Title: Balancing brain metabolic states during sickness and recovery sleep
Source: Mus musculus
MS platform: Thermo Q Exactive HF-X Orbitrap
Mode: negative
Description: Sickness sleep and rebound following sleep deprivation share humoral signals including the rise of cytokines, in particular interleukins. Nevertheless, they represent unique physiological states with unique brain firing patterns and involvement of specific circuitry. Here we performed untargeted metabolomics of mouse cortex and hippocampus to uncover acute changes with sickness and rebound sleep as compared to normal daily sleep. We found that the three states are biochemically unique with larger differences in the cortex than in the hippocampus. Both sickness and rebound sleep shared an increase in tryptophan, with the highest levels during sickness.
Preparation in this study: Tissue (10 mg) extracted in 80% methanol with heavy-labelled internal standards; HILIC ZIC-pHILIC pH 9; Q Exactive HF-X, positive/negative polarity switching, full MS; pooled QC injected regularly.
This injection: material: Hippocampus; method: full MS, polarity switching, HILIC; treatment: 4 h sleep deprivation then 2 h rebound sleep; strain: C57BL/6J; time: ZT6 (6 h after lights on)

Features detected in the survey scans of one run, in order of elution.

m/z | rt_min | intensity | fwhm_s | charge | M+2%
194.9532 | 10.06 | 6.0e5 | 10 | - | -
99.0086 | 10.06 | 6.0e5 | 10 | - | -
225.0614 | 10.06 | 4.9e5 | 6 | - | -
194.9612 | 10.06 | 4.0e5 | 9 | - | -
249.1494 | 10.06 | 3.8e5 | 10 | - | -
87.0087 | 10.08 | 2.4e6 | 10 | - | -
125.0242 | 10.08 | 1.5e6 | 10 | - | -
398.8858 | 10.08 | 1.2e6 | 9 | - | -
610.7997 | 10.08 | 1.2e6 | 12 | - | -
176.9314 | 10.08 | 5.5e5 | 11 | - | -
159.0297 | 10.08 | 3.7e5 | 9 | - | -
496.8629 | 10.08 | 3.3e5 | 9 | - | -
512.8225 | 10.10 | 4.6e6 | 13 | - | -
259.0221 | 10.10 | 2.0e6 | 3 | - | -
316.8687 | 10.10 | 1.5e6 | 10 | - | -
179.0522 | 10.10 | 7.5e5 | 7 | - | -
298.8581 | 10.10 | 6.0e5 | 10 | - | -
397.8893 | 10.10 | 3.4e5 | 7 | - | -
156.9459 | 10.11 | 3.5e6 | 27 | - | -
143.1075 | 10.11 | 3.2e6 | 6 | - | -
370.9102 | 10.11 | 6.9e5 | 11 | - | -
179.0750 | 10.11 | 6.9e5 | 8 | - | -
202.9322 | 10.11 | 5.7e5 | 10 | - | -
436.8275 | 10.11 | 4.0e5 | 15 | - | -
334.8794 | 10.13 | 1.7e6 | 25 | - | -
96.9772 | 10.13 | 1.7e6 | 6 | - | -
272.9334 | 10.13 | 1.6e6 | 30 | - | -
216.9282 | 10.13 | 1.5e6 | 28 | - | -
71.0137 | 10.13 | 6.6e5 | 6 | - | -
394.8556 | 10.13 | 6.4e5 | 25 | - | -
435.1188 | 10.13 | 3.4e5 | 8 | - | -
89.0243 | 10.15 | 3.9e6 | 13 | 1 | -
314.9052 | 10.15 | 1.1e6 | 25 | - | -
412.8819 | 10.15 | 7.5e5 | 13 | - | -
133.0411 | 10.15 | 4.3e5 | 10 | - | -
321.0631 | 10.15 | 3.4e5 | 4 | - | -
238.9768 | 10.17 | 1.8e6 | 8 | - | -
478.9218 | 10.17 | 4.0e5 | 8 | - | -
261.0378 | 10.17 | 3.9e5 | 8 | - | -
454.9760 | 10.17 | 3.6e5 | 8 | - | -
356.9991 | 10.19 | 2.7e6 | 8 | 1 | -
274.0251 | 10.19 | 1.3e6 | 8 | - | -
237.9804 | 10.19 | 5.0e5 | 7 | - | -
143.1075 | 10.21 | 3.4e6 | 8 | - | -
230.9909 | 10.21 | 3.0e6 | 10 | - | -
71.0137 | 10.21 | 1.2e6 | 8 | - | -
116.0068 | 10.21 | 1.1e6 | 10 | - | -
231.1348 | 10.21 | 7.4e5 | 8 | - | -
72.9930 | 10.21 | 5.5e5 | 11 | - | -
279.5662 | 10.21 | 4.7e5 | 7 | - | -
132.5684 | 10.21 | 4.7e5 | 7 | - | -
308.9918 | 10.21 | 4.3e5 | 8 | - | -
133.4619 | 10.21 | 4.2e5 | 9 | - | -
290.9812 | 10.21 | 4.0e5 | 7 | - | -
434.9859 | 10.21 | 3.3e5 | 8 | - | -
219.1752 | 10.23 | 3.5e6 | 10 | - | -
133.0266 | 10.23 | 3.0e6 | 7 | 1 | -
133.0177 | 10.23 | 2.4e6 | 8 | 1 | -
560.1402 | 10.23 | 1.4e6 | 9 | 1 | -
133.0185 | 10.23 | 1.1e6 | 7 | - | -
252.9729 | 10.23 | 3.4e5 | 7 | - | -
133.0172 | 10.25 | 3.4e6 | 9 | 1 | -
264.1603 | 10.25 | 3.3e5 | 30 | - | -
207.1025 | 10.25 | 3.3e5 | 45 | - | -
133.0027 | 10.26 | 9.5e5 | 11 | - | -
266.0879 | 10.26 | 3.7e5 | 12 | - | -
121.0293 | 10.28 | 4.1e6 | 11 | - | -
93.0345 | 10.28 | 3.9e6 | 12 | - | -
221.0599 | 10.28 | 2.1e6 | 10 | 1 | 6
168.9905 | 10.28 | 9.5e5 | 5 | - | -
319.0368 | 10.28 | 4.3e5 | 9 | - | -
138.0195 | 10.30 | 3.8e6 | 7 | - | -
143.1075 | 10.30 | 3.4e6 | 7 | - | -
135.0187 | 10.30 | 1.1e6 | 6 | - | -
207.0144 | 10.30 | 9.5e5 | 6 | - | -
189.0515 | 10.30 | 5.9e5 | 9 | - | -
168.9906 | 10.34 | 1.5e6 | 5 | 1 | -
387.0098 | 10.34 | 6.2e5 | 8 | - | -
289.0328 | 10.36 | 3.7e6 | 8 | 1 | 2
254.9131 | 10.36 | 2.4e6 | 17 | - | -
207.0145 | 10.36 | 1.4e6 | 7 | - | -
174.9469 | 10.36 | 1.3e6 | 14 | - | -
197.8948 | 10.36 | 4.2e5 | 32 | 1 | -
178.8841 | 10.36 | 3.3e5 | 33 | - | -
143.1076 | 10.38 | 2.9e6 | 8 | - | -
205.0352 | 10.38 | 1.0e6 | 9 | 1 | -
236.9025 | 10.38 | 9.8e5 | 25 | - | -
535.0371 | 10.38 | 6.5e5 | 12 | 1 | -
314.8801 | 10.38 | 3.8e5 | 27 | - | -
156.9460 | 10.40 | 3.2e6 | 11 | - | -
319.0433 | 10.40 | 2.2e6 | 8 | 1 | -
308.0573 | 10.40 | 6.7e5 | 35 | 1 | -
174.0407 | 10.41 | 3.1e6 | 85 | - | -
84.0090 | 10.41 | 1.5e6 | 27 | - | -
170.9968 | 10.41 | 3.5e5 | 31 | - | -
101.0607 | 10.43 | 4.1e6 | 39 | - | -
112.0515 | 10.43 | 1.7e6 | 12 | - | -
282.0201 | 10.43 | 1.6e6 | 9 | - | -
152.9862 | 10.43 | 4.1e5 | 10 | - | -
685.0072 | 10.43 | 3.7e5 | 8 | - | -
587.0297 | 10.43 | 3.6e5 | 8 | 1 | -
265.1477 | 10.47 | 3.5e5 | 31 | - | -
241.0118 | 10.49 | 6.0e5 | 9 | - | -
289.1152 | 10.49 | 4.7e5 | 8 | 1 | -
93.0344 | 10.51 | 4.3e6 | 49 | - | -
138.0195 | 10.51 | 3.7e6 | 14 | - | -
180.5216 | 10.53 | 1.2e6 | 5 | 2 | -
527.9701 | 10.53 | 3.6e5 | 9 | - | -
115.0763 | 10.55 | 4.6e6 | 47 | - | -
157.1232 | 10.55 | 4.5e6 | 29 | - | -
87.0450 | 10.55 | 3.5e6 | 32 | - | -
429.0874 | 10.55 | 2.9e6 | 9 | 1 | 9
176.9358 | 10.55 | 1.4e6 | 17 | - | -
426.0221 | 10.55 | 1.0e6 | 9 | 1 | -
527.9577 | 10.55 | 7.0e5 | 9 | 1 | -
425.0805 | 10.55 | 6.3e5 | 8 | 1 | -
263.4751 | 10.55 | 6.0e5 | 9 | - | -
500.9718 | 10.55 | 5.5e5 | 8 | 1 | -
169.0869 | 10.55 | 3.2e5 | 88 | - | -
460.0275 | 10.57 | 8.0e5 | 9 | 1 | -
480.9722 | 10.57 | 4.0e5 | 8 | - | -
252.4905 | 10.57 | 3.6e5 | 8 | - | -
363.0477 | 10.57 | 3.3e5 | 8 | - | -
725.1096 | 10.57 | 3.3e5 | 7 | 1 | -
536.0688 | 10.58 | 6.1e5 | 8 | 1 | -
156.9459 | 10.60 | 3.6e6 | 5 | - | -
538.0147 | 10.60 | 7.5e5 | 10 | 1 | -
241.0594 | 10.66 | 1.5e6 | 10 | 1 | -
274.8721 | 10.66 | 6.3e5 | 24 | - | -
356.9991 | 10.68 | 2.1e6 | 8 | 1 | -
174.9470 | 10.68 | 1.4e6 | 17 | - | -
742.0691 | 10.68 | 5.5e5 | 8 | 1 | -
416.9660 | 10.68 | 5.1e5 | 7 | - | -
138.0195 | 10.70 | 3.7e6 | 40 | - | -
275.0884 | 10.70 | 2.7e6 | 7 | 1 | -
434.9861 | 10.70 | 1.3e6 | 11 | - | -
519.0520 | 10.70 | 9.4e5 | 7 | 1 | -
358.9476 | 10.70 | 5.3e5 | 8 | - | -
336.9996 | 10.70 | 4.8e5 | 8 | - | -
378.9810 | 10.70 | 3.3e5 | 8 | - | -
116.9284 | 10.72 | 2.3e6 | 19 | - | -
194.9057 | 10.72 | 1.8e6 | 15 | - | -
313.0038 | 10.72 | 5.0e5 | 7 | - | -
147.0297 | 10.72 | 4.4e5 | 21 | - | -
294.9152 | 10.72 | 4.2e5 | 12 | - | -
180.8998 | 10.72 | 3.3e5 | 27 | - | -
165.0404 | 10.74 | 2.8e6 | 10 | - | -
209.0301 | 10.74 | 2.2e6 | 11 | 1 | -
563.1132 | 10.74 | 1.0e6 | 5 | 1 | -
314.8896 | 10.74 | 8.8e5 | 27 | - | -
202.9879 | 10.74 | 4.7e5 | 7 | - | -
401.0600 | 10.75 | 4.0e6 | 5 | 1 | -
112.0515 | 10.75 | 1.9e6 | 66 | - | -
234.9233 | 10.75 | 1.3e6 | 14 | - | -
403.0081 | 10.75 | 6.6e5 | 5 | - | -
325.0651 | 10.75 | 6.1e5 | 3 | - | -
96.0090 | 10.75 | 6.1e5 | 9 | - | -
259.0136 | 10.75 | 4.2e5 | 15 | - | -
489.0762 | 10.77 | 1.6e6 | 4 | - | -
176.9606 | 10.77 | 1.1e6 | 3 | - | -
402.0107 | 10.77 | 1.0e6 | 8 | - | -
374.8660 | 10.77 | 8.0e5 | 7 | - | -
372.9022 | 10.77 | 7.1e5 | 8 | - | -
146.0457 | 10.77 | 7.1e5 | 11 | - | -
358.9064 | 10.77 | 6.3e5 | 4 | - | -
252.9339 | 10.77 | 3.6e5 | 11 | - | -
726.7947 | 10.79 | 1.5e6 | 4 | - | -
130.0326 | 10.79 | 1.0e6 | 6 | - | -
448.8975 | 10.79 | 6.4e5 | 4 | - | -
135.9449 | 10.79 | 5.6e5 | 17 | - | -
156.9293 | 10.83 | 2.6e6 | 17 | - | -
536.9133 | 10.83 | 9.4e5 | 6 | - | -
76.9795 | 10.83 | 7.2e5 | 7 | - | -
350.9099 | 10.85 | 3.7e6 | 9 | - | -
105.0555 | 10.85 | 8.6e5 | 50 | - | -
406.8400 | 10.85 | 5.6e5 | 13 | - | -
173.9489 | 10.87 | 3.8e6 | 11 | - | -
878.8137 | 10.87 | 3.7e6 | 33 | 1 | -
106.9645 | 10.87 | 3.7e6 | 16 | - | -
548.8540 | 10.87 | 3.4e6 | 12 | - | -
87.4762 | 10.87 | 3.3e6 | 11 | - | -
216.9340 | 10.87 | 1.4e6 | 22 | - | -
407.8378 | 10.87 | 9.7e5 | 11 | - | -
131.7225 | 10.87 | 8.9e5 | 11 | - | -
94.9977 | 10.87 | 8.4e5 | 12 | - | -
94.9826 | 10.87 | 8.3e5 | 11 | - | -
131.7239 | 10.87 | 6.6e5 | 14 | - | -
332.9098 | 10.87 | 4.6e5 | 11 | - | -
87.7320 | 10.88 | 3.7e6 | 13 | - | -
185.9413 | 10.88 | 2.8e6 | 9 | - | -
249.8846 | 10.88 | 1.3e6 | 14 | - | -
196.9148 | 10.88 | 1.2e6 | 12 | - | -
724.8178 | 10.88 | 8.1e5 | 10 | - | -
107.9633 | 10.88 | 7.9e5 | 11 | - | -
879.3157 | 10.88 | 7.7e5 | 14 | 2 | -
87.7311 | 10.90 | 4.5e6 | 14 | - | -
186.9355 | 10.90 | 4.2e6 | 13 | - | -
174.9634 | 10.90 | 4.0e6 | 16 | - | -
174.9647 | 10.90 | 3.0e6 | 10 | - | -
174.9473 | 10.90 | 2.9e6 | 8 | - | -
